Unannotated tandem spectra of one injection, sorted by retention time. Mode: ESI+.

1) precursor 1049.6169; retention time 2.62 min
m/z 413.2669 ... 105, 413.3226 ... 1000, 659.2854 ... 98, 1049.6189 ... 193.

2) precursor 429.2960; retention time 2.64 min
m/z 165.0863 ... 10, 295.1967 ... 29, 309.2121 ... 349, 310.2189 ... 23, 327.2297 ... 33, 369.2361 ... 84, 369.2783 ... 14, 394.3621 ... 11, 411.3200 ... 23, 412.3526 ... 12, 429.2989 ... 1000.

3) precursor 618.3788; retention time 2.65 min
m/z 88.1126 ... 260, 119.0873 ... 16, 337.2352 ... 38, 338.2435 ... 47, 339.2486 ... 41, 340.2547 ... 51, 397.2017 ... 14, 531.2709 ... 106, 618.3787 ... 1000.

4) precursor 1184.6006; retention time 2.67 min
m/z 119.0861 ... 21, 397.2014 ... 54, 411.1816 ... 26, 531.2742 ... 1000, 548.2975 ... 112, 637.3056 ... 140, 654.3309 ... 59, 1184.5999 ... 657.

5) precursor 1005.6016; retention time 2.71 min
m/z 369.2957 ... 1000, 735.2700 ... 29, 945.5111 ... 136, 1005.5989 ... 402.

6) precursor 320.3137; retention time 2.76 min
m/z 63.0449 ... 27, 71.0905 ... 22, 89.0610 ... 324, 98.9777 ... 22, 107.0712 ... 1000, 200.0613 ... 32, 285.1676 ... 50, 303.2191 ... 49, 303.2894 ... 604, 320.3161 ... 401.

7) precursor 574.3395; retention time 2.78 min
m/z 88.1135 ... 41, 149.0230 ... 501, 205.0836 ... 379, 279.1585 ... 1000, 296.1929 ... 42, 463.0072 ... 25, 574.3461 ... 55.

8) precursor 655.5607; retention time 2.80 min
m/z 59.0627 ... 55, 525.1785 ... 22, 526.1782 ... 64, 581.2430 ... 51, 582.2419 ... 374, 638.3087 ... 1000, 655.5611 ... 845.

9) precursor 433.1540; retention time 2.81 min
m/z 119.0871 ... 127, 120.0909 ... 86, 135.0827 ... 97, 227.0379 ... 30, 244.9939 ... 29, 246.2318 ... 42, 281.2457 ... 97, 282.2456 ... 99, 282.2599 ... 37, 300.2747 ... 67, 321.0309 ... 531, 372.9092 ... 52, 377.0897 ... 1000, 398.3713 ... 206, 415.3615 ... 135, 416.2189 ... 365, 416.3849 ... 160, 433.1550 ... 692.

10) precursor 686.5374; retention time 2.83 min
m/z 89.0627 ... 15, 133.0869 ... 21, 149.0241 ... 60, 177.1149 ... 8, 205.0826 ... 14, 279.1564 ... 53, 343.3182 ... 16, 391.2827 ... 137, 408.3370 ... 13, 431.0846 ... 25, 623.4318 ... 11, 626.3090 ... 8, 626.4167 ... 11, 627.3655 ... 32, 650.4256 ... 14, 669.4332 ... 11, 669.5184 ... 144, 686.5435 ... 1000.

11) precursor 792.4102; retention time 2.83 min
m/z 119.0858 ... 52, 133.0644 ... 10, 177.0911 ... 98, 235.0962 ... 14, 261.1116 ... 35, 275.1504 ... 12, 373.1815 ... 12, 389.1496 ... 15, 447.2141 ... 66, 507.2384 ... 116, 641.3090 ... 268, 672.2774 ... 9, 674.3962 ... 8, 732.2603 ... 7, 732.3864 ... 24, 732.4244 ... 16, 775.3792 ... 109, 792.4127 ... 1000.

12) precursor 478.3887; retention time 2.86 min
m/z 59.0615 ... 21, 88.1133 ... 956, 102.1258 ... 27, 165.0951 ... 46, 167.9922 ... 81, 172.1191 ... 35, 297.1300 ... 31, 443.3397 ... 112, 443.3665 ... 141, 478.3940 ... 1000.

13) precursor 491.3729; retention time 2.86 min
m/z 59.0616 ... 23, 89.0606 ... 74, 117.0941 ... 22, 133.0856 ... 68, 177.1058 ... 17, 177.1169 ... 20, 205.0418 ... 28, 243.1630 ... 23, 265.1667 ... 24, 362.2221 ... 147, 397.2425 ... 20, 431.2272 ... 72, 435.1632 ... 52, 456.3644 ... 21, 459.3543 ... 21, 482.8637 ... 413, 483.3472 ... 77, 491.3694 ... 1000.

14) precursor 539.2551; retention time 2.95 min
m/z 107.0499 ... 82, 129.0741 ... 25, 131.0817 ... 45, 159.0805 ... 264, 175.0148 ... 76, 184.0715 ... 41, 231.0793 ... 57, 253.1172 ... 36, 357.0623 ... 41, 388.2561 ... 25, 483.1881 ... 68, 483.2119 ... 31, 503.4156 ... 35, 504.4052 ... 28, 521.3984 ... 29, 522.3634 ... 29, 522.4192 ... 113, 539.2584 ... 1000.

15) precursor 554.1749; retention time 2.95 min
m/z 73.0491 ... 23, 207.0318 ... 115, 223.0629 ... 212, 266.9990 ... 152, 281.0516 ... 147, 297.0809 ... 40, 327.2024 ... 27, 341.0214 ... 24, 355.0697 ... 623, 371.0999 ... 1000, 420.1872 ... 75, 429.0921 ... 20, 519.1434 ... 67, 537.1546 ... 123, 537.4400 ... 222, 554.1727 ... 234.

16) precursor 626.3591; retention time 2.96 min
m/z 88.0812 ... 5, 88.1116 ... 124, 220.1749 ... 12, 433.3640 ... 97, 566.3714 ... 20, 591.4797 ... 40, 591.5092 ... 13, 609.2796 ... 7, 609.3719 ... 34, 609.4033 ... 34, 609.4920 ... 71, 626.3543 ... 1000.

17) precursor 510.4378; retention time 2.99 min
m/z 71.0862 ... 19, 88.1124 ... 19, 89.0612 ... 27, 104.1076 ... 28, 124.9925 ... 18, 133.0838 ... 16, 177.1124 ... 40, 184.0738 ... 103, 283.1683 ... 47, 283.1844 ... 47, 299.2946 ... 49, 343.2109 ... 17, 343.3118 ... 26, 475.4026 ... 31, 492.3460 ... 31, 493.4090 ... 625, 493.4454 ... 18, 510.4350 ... 1000.

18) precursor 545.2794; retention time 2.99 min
m/z 165.0314 ... 35, 183.0406 ... 132, 229.0012 ... 277, 361.0950 ... 21, 379.1094 ... 94, 435.1686 ... 1000, 545.2803 ... 502.

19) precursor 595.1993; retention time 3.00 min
m/z 59.0623 ... 72, 279.2303 ... 157, 317.1165 ... 286, 381.2928 ... 88, 391.3589 ... 59, 392.3681 ... 109, 405.3765 ... 61, 514.4658 ... 68, 524.4484 ... 90, 535.3612 ... 128, 542.4582 ... 412, 551.2906 ... 71, 559.4785 ... 172, 560.4736 ... 1000, 577.4713 ... 142, 577.5007 ... 108, 578.4847 ... 784, 595.2040 ... 396.

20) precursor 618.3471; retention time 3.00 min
m/z 74.0990 ... 22, 88.0774 ... 38, 88.1133 ... 1000, 119.0852 ... 81, 263.1246 ... 42, 337.2346 ... 100, 338.2450 ... 31, 340.2469 ... 32, 351.1306 ... 24, 397.2134 ... 91, 435.1733 ... 135, 531.2803 ... 239, 545.2906 ... 20.

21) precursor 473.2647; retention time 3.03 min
m/z 59.0637 ... 149, 88.1133 ... 70, 406.3304 ... 8, 413.2626 ... 21, 420.3852 ... 16, 455.4032 ... 9, 456.3322 ... 9, 456.4257 ... 13, 473.2643 ... 1000.

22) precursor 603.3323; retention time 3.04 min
m/z 59.0641 ... 41, 229.0011 ... 10, 323.2781 ... 168, 325.2785 ... 11, 379.1058 ... 7, 435.1699 ... 122, 439.2165 ... 14, 543.3724 ... 51, 545.2745 ... 56, 567.4065 ... 15, 571.4337 ... 8, 585.4105 ... 20, 585.4872 ... 23, 586.3089 ... 40, 603.3359 ... 1000.

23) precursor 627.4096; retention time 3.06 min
m/z 59.0628 ... 18, 168.0764 ... 16, 203.1461 ... 24, 219.1741 ... 766, 434.3716 ... 73, 592.5041 ... 17, 610.3975 ... 83, 610.4869 ... 29, 627.4180 ... 1000.

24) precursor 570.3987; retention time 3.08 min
m/z 377.3420 ... 1000, 401.3396 ... 53, 401.3733 ... 35, 443.3578 ... 55, 473.3697 ... 71, 481.3406 ... 38, 481.4335 ... 55, 499.3397 ... 30, 499.3737 ... 36, 499.4566 ... 178, 517.3552 ... 198, 517.4594 ... 285, 535.3666 ... 54, 535.4668 ... 182, 535.5020 ... 33, 553.3770 ... 143, 553.4819 ... 327, 570.4061 ... 526.

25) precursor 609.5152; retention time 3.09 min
m/z 59.0621 ... 112, 167.0691 ... 184, 278.2150 ... 23, 295.2274 ... 30, 296.2332 ... 19, 313.1429 ... 53, 330.1691 ... 20, 433.3701 ... 627, 473.2065 ... 24, 505.2194 ... 24, 547.2536 ... 42, 549.2138 ... 83, 549.2352 ... 13, 549.2844 ... 51, 574.4894 ... 149, 592.4764 ... 115, 609.5205 ... 1000.

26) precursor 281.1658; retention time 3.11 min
m/z 65.0394 ... 23, 121.0264 ... 36, 122.0302 ... 29, 123.0338 ... 23, 149.0231 ... 498, 150.0262 ... 768, 151.0274 ... 1000, 205.0910 ... 64, 206.0898 ... 62, 207.0914 ... 176, 281.1632 ... 188.

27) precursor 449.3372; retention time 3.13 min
m/z 59.0632 ... 263, 83.0484 ... 13, 104.9907 ... 27, 117.0116 ... 42, 147.0196 ... 28, 243.0182 ... 141, 307.2462 ... 28, 315.2325 ... 37, 361.0923 ... 20, 361.1060 ... 16, 367.2843 ... 546, 389.2611 ... 245, 407.2676 ... 13, 414.3150 ... 14, 414.3525 ... 33, 417.1595 ... 52, 431.3380 ... 17, 449.3437 ... 1000.

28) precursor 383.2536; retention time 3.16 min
m/z 301.1401 ... 43, 323.2253 ... 1000, 324.2285 ... 29, 341.2302 ... 24, 383.2542 ... 909.

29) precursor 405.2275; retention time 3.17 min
m/z 307.2510 ... 26, 323.2249 ... 1000, 327.2895 ... 20, 341.2337 ... 74, 345.2051 ... 29, 345.2221 ... 52, 364.2515 ... 164, 370.2263 ... 24, 405.2292 ... 491.

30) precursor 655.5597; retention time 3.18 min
m/z 59.0626 ... 83, 329.2441 ... 14, 375.1785 ... 23, 470.1353 ... 21, 525.1872 ... 27, 526.1971 ... 57, 581.2137 ... 28, 581.2395 ... 24, 582.2252 ... 37, 582.2556 ... 151, 595.3969 ... 33, 638.2509 ... 15, 638.3140 ... 686, 655.5599 ... 1000.

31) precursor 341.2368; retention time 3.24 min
m/z 281.2384 ... 44, 291.1996 ... 39, 296.2952 ... 26, 301.1347 ... 44, 323.2253 ... 1000.

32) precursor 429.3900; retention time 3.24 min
m/z 59.0622 ... 121, 137.0996 ... 58, 165.0927 ... 1000, 175.1433 ... 164, 205.1231 ... 36, 245.2273 ... 78, 263.2323 ... 40, 281.2453 ... 53, 281.2593 ... 55, 308.2534 ... 116, 309.2506 ... 556, 327.2020 ... 90, 328.2223 ... 180, 369.3059 ... 238, 373.2003 ... 128, 411.3239 ... 67, 411.3762 ... 386.

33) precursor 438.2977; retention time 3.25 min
m/z 112.9980 ... 114, 169.0257 ... 600, 378.1338 ... 30, 403.3393 ... 35, 421.2680 ... 1000, 421.3434 ... 23, 438.2968 ... 347.

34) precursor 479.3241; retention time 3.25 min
m/z 59.0620 ... 162, 88.1120 ... 124, 89.0707 ... 6, 89.1155 ... 32, 149.0180 ... 8, 173.0882 ... 6, 309.2133 ... 39, 338.2022 ... 9, 419.2195 ... 12, 419.3029 ... 13, 438.3244 ... 10, 443.3456 ... 15, 443.3935 ... 34, 447.3431 ... 7, 461.3723 ... 21, 461.3988 ... 35, 477.8005 ... 5, 479.3250 ... 1000.

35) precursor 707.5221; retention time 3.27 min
m/z 184.0718 ... 76, 317.1121 ... 276, 414.2632 ... 46, 429.2404 ... 1000, 429.3230 ... 40, 603.2174 ... 40, 607.4818 ... 32, 647.3217 ... 25, 647.3936 ... 49, 647.4323 ... 33, 647.4606 ... 115, 663.2150 ... 25, 663.4557 ... 144, 663.5094 ... 25, 689.3635 ... 113, 689.4048 ... 34, 690.3862 ... 34, 690.4651 ... 68.

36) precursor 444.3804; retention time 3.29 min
m/z 59.0629 ... 355, 185.1121 ... 13, 185.1218 ... 34, 310.2093 ... 26, 311.2917 ... 19, 323.2250 ... 74, 324.2283 ... 224, 342.2376 ... 12, 363.3530 ... 33, 381.3593 ... 23, 383.2521 ... 25, 384.2427 ... 35, 384.2900 ... 41, 409.3380 ... 18, 409.3680 ... 22, 427.3326 ... 21, 427.3728 ... 34, 444.3789 ... 1000.

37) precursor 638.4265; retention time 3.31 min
m/z 59.0624 ... 98, 165.0309 ... 69, 241.0647 ... 24, 297.1238 ... 29, 353.1849 ... 109, 354.1902 ... 177, 394.0902 ... 43, 526.2285 ... 43, 578.2003 ... 37, 581.2642 ... 37, 581.2819 ... 26, 582.2803 ... 521, 621.3072 ... 63, 621.5336 ... 27, 638.4254 ... 1000.

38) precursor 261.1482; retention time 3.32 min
m/z 71.9507 ... 70, 98.9751 ... 1000, 99.9807 ... 272, 140.0021 ... 98, 141.0012 ... 621, 158.9946 ... 105, 159.0305 ... 157, 159.9987 ... 140, 160.0309 ... 122, 190.1232 ... 76, 201.0797 ... 157, 244.1668 ... 173.

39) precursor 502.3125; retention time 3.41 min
m/z 88.1090 ... 138, 88.1191 ... 39, 111.0921 ... 133, 111.1025 ... 44, 119.0885 ... 672, 185.1311 ... 621, 324.2290 ... 719, 335.2098 ... 1000, 359.2090 ... 717, 382.2735 ... 82, 467.3810 ... 727, 467.4401 ... 363, 485.2675 ... 509, 485.3470 ... 509, 485.3594 ... 463, 485.3880 ... 463.

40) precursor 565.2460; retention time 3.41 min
m/z 59.0621 ... 21, 143.0894 ... 9, 215.1392 ... 27, 223.0502 ... 116, 271.2085 ... 61, 279.1117 ... 31, 335.1784 ... 78, 397.0659 ... 59, 453.1147 ... 81, 453.1433 ... 47, 509.1806 ... 274, 509.2233 ... 25, 547.4554 ... 43, 547.5017 ... 17, 548.3310 ... 43, 565.2493 ... 1000.

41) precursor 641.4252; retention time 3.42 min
m/z 59.0631 ... 32, 111.0961 ... 29, 219.1727 ... 1000, 301.1400 ... 48, 301.1584 ... 40, 361.2249 ... 69, 363.2640 ... 120, 363.2933 ... 44, 458.4164 ... 60, 581.2552 ... 101, 583.4058 ... 22, 583.4331 ... 56, 624.3833 ... 47, 624.4257 ... 70.

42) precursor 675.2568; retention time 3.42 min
m/z 111.0869 ... 12, 144.1076 ... 7, 285.1656 ... 36, 285.1779 ... 14, 397.2917 ... 99, 613.3198 ... 14, 615.1624 ... 14, 615.4297 ... 21, 615.4503 ... 14, 616.1911 ... 56, 619.3242 ... 28, 639.4373 ... 14, 675.2644 ... 1000.

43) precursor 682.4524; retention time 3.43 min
m/z 59.0632 ... 107, 89.0580 ... 48, 119.0851 ... 180, 133.0850 ... 175, 177.1142 ... 45, 237.1636 ... 78, 237.1701 ... 65, 279.1309 ... 140, 307.1026 ... 59, 397.2010 ... 209, 531.2772 ... 401, 633.3967 ... 233, 665.3445 ... 630, 665.3644 ... 118, 665.3885 ... 65, 665.4397 ... 251, 673.9890 ... 262, 682.4522 ... 1000.

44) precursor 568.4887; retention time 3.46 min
m/z 133.0840 ... 37, 265.2162 ... 57, 279.2275 ... 152, 415.3559 ... 103, 417.3727 ... 36, 451.3707 ... 37, 469.4317 ... 55, 473.4236 ... 41, 487.4345 ... 61, 497.4373 ... 253, 515.4456 ... 354, 533.4572 ... 878, 550.4179 ... 47, 551.3571 ... 69, 551.3927 ... 53, 551.4555 ... 321, 551.4771 ... 265, 568.4823 ... 1000.

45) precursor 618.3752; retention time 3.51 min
m/z 88.1126 ... 114, 89.0621 ... 5, 177.1074 ... 8, 219.1732 ... 8, 413.3146 ... 5, 441.3140 ... 8, 441.3352 ... 6, 455.3409 ... 10, 506.1903 ... 5, 531.2630 ... 16, 601.4679 ... 8, 601.5515 ... 6, 609.4472 ... 6, 609.9194 ... 6, 613.3510 ... 10, 618.3798 ... 1000.

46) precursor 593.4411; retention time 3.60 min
m/z 89.0598 ... 28, 133.0855 ... 53, 177.1147 ... 22, 221.1390 ... 14, 279.2390 ... 19, 341.3398 ... 24, 353.2096 ... 12, 377.8034 ... 9, 397.2452 ... 10, 458.7919 ... 13, 558.4628 ... 12, 564.3486 ... 18, 576.3492 ... 15, 576.4682 ... 22, 584.9251 ... 144, 585.4310 ... 47, 591.3706 ... 17, 593.4409 ... 1000.

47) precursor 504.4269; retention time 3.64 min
m/z 59.0611 ... 38, 88.1093 ... 22, 149.0216 ... 67, 165.0934 ... 45, 313.2776 ... 63, 337.2200 ... 26, 391.2773 ... 44, 427.3415 ... 22, 428.3664 ... 1000, 444.2720 ... 22, 446.3732 ... 507, 463.3397 ... 25, 469.3468 ... 68, 469.3670 ... 28, 504.4224 ... 502.

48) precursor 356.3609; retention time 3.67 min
m/z 59.0627 ... 1000, 88.1138 ... 48, 95.0890 ... 32, 102.0937 ... 33, 111.1159 ... 26, 149.1337 ... 40, 176.1190 ... 32, 219.2105 ... 36, 249.1875 ... 26, 253.9738 ... 26, 256.9735 ... 52, 296.3010 ... 28, 298.3056 ... 249, 298.3304 ... 84, 338.3384 ... 135, 339.2373 ... 30, 339.3012 ... 200, 339.3230 ... 611.

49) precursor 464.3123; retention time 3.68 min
m/z 74.0983 ... 420, 149.0253 ... 22, 165.0902 ... 102, 181.0233 ... 87, 404.2127 ... 21, 423.3205 ... 308, 429.3586 ... 31, 429.3743 ... 60, 446.3918 ... 21, 447.1137 ... 49, 447.2870 ... 1000, 447.3846 ... 31, 464.3127 ... 388.

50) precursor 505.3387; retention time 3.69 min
m/z 59.0630 ... 147, 89.0606 ... 85, 133.0847 ... 89, 177.1122 ... 42, 221.1433 ... 80, 353.2111 ... 33, 362.2187 ... 91, 370.7302 ... 53, 397.2410 ... 30, 429.3625 ... 93, 447.3710 ... 84, 459.2632 ... 34, 488.3623 ... 60, 496.8768 ... 628, 497.3737 ... 42, 503.2960 ... 56, 503.3325 ... 38, 505.3410 ... 1000.

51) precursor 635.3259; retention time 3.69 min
m/z 59.0633 ... 7, 163.1105 ... 21, 215.1373 ... 5, 219.1729 ... 33, 223.0519 ... 10, 241.1988 ... 10, 271.2044 ... 15, 279.1144 ... 19, 297.1193 ... 7, 335.1737 ... 12, 361.0950 ... 18, 411.0699 ... 6, 467.1368 ... 63, 523.2001 ... 130, 579.2625 ... 212, 635.3243 ... 1000.

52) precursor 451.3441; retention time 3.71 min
m/z 59.0620 ... 1000, 60.0659 ... 144, 60.0815 ... 87, 149.0218 ... 70, 173.0978 ... 57, 317.2807 ... 26, 320.9656 ... 103, 344.9624 ... 53, 391.3056 ... 28, 433.3250 ... 90, 433.3571 ... 119, 434.1546 ... 60.

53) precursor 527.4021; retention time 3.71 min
m/z 89.0600 ... 31, 133.0879 ... 54, 175.0965 ... 22, 177.1133 ... 45, 199.1262 ... 19, 221.1395 ... 47, 243.1541 ... 25, 265.1704 ... 20, 341.3441 ... 16, 384.2335 ... 34, 385.3580 ... 20, 392.7512 ... 73, 492.4336 ... 15, 503.3249 ... 14, 518.8893 ... 376, 519.4011 ... 14, 525.7283 ... 19, 527.4015 ... 1000.

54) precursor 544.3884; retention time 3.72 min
m/z 88.1134 ... 693, 121.0997 ... 54, 154.1208 ... 183, 266.1619 ... 763, 266.1794 ... 683, 309.2854 ... 346, 509.3932 ... 1000, 527.4078 ... 226.

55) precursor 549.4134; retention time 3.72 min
m/z 89.0606 ... 164, 119.0889 ... 98, 133.0890 ... 208, 160.9954 ... 164, 265.1727 ... 84, 280.2327 ... 86, 317.1077 ... 416, 377.1234 ... 100, 428.9370 ... 80, 489.2495 ... 1000, 489.3197 ... 86, 517.4203 ... 117, 532.4327 ... 193, 532.4498 ... 89, 532.4603 ... 149, 540.8985 ... 574, 540.9290 ... 150, 541.4182 ... 150.

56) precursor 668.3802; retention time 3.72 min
m/z 353.1857 ... 81, 539.2354 ... 27, 595.3051 ... 130, 651.3596 ... 1000.

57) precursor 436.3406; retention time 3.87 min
m/z 88.1146 ... 39, 144.9970 ... 17, 149.0240 ... 142, 167.0346 ... 81, 217.0565 ... 41, 261.0233 ... 22, 261.0348 ... 146, 279.1543 ... 46, 377.1260 ... 210, 391.2904 ... 144, 401.3076 ... 97, 401.3427 ... 97, 418.3806 ... 43, 419.1648 ... 170, 419.2934 ... 43, 419.3570 ... 43, 419.3733 ... 43, 436.3471 ... 1000.

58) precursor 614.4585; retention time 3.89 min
m/z 133.0633 ... 82, 177.0917 ... 1000, 263.2329 ... 115, 279.2284 ... 152, 281.2412 ... 280, 281.2547 ... 115, 297.2424 ... 105, 317.2766 ... 212, 336.1221 ... 79, 415.2480 ... 160, 467.3707 ... 104, 489.0670 ... 140, 561.4895 ... 90, 579.3729 ... 164, 579.4900 ... 353, 579.5192 ... 91, 597.4608 ... 111, 597.5056 ... 575.

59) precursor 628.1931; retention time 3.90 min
m/z 207.0317 ... 65, 223.0636 ... 213, 241.0742 ... 31, 266.9994 ... 169, 281.0514 ... 181, 297.0832 ... 73, 341.0175 ... 147, 355.0686 ... 850, 371.1005 ... 1000, 389.1087 ... 24, 429.0900 ... 145, 445.1196 ... 284, 593.1531 ... 62, 611.1741 ... 64, 628.1912 ... 865.

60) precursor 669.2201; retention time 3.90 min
m/z 59.0637 ... 146, 219.1732 ... 40, 279.0930 ... 9, 301.1414 ... 11, 391.2629 ... 5, 413.2617 ... 17, 413.2774 ... 9, 609.3555 ... 16, 611.3763 ... 9, 652.4335 ... 16, 669.2203 ... 1000.

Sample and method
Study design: Plasma from patients in an intensive weight management clinic was profiled by untargeted metabolomics. Patients differed in glycemic status (normoglycemic, pre-diabetic, diabetic) and in the presence of neuropathy. The design supports comparing these groups.
Run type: pooled QC
Method: reversed-phase LC-MS QTOF positive mode
Study: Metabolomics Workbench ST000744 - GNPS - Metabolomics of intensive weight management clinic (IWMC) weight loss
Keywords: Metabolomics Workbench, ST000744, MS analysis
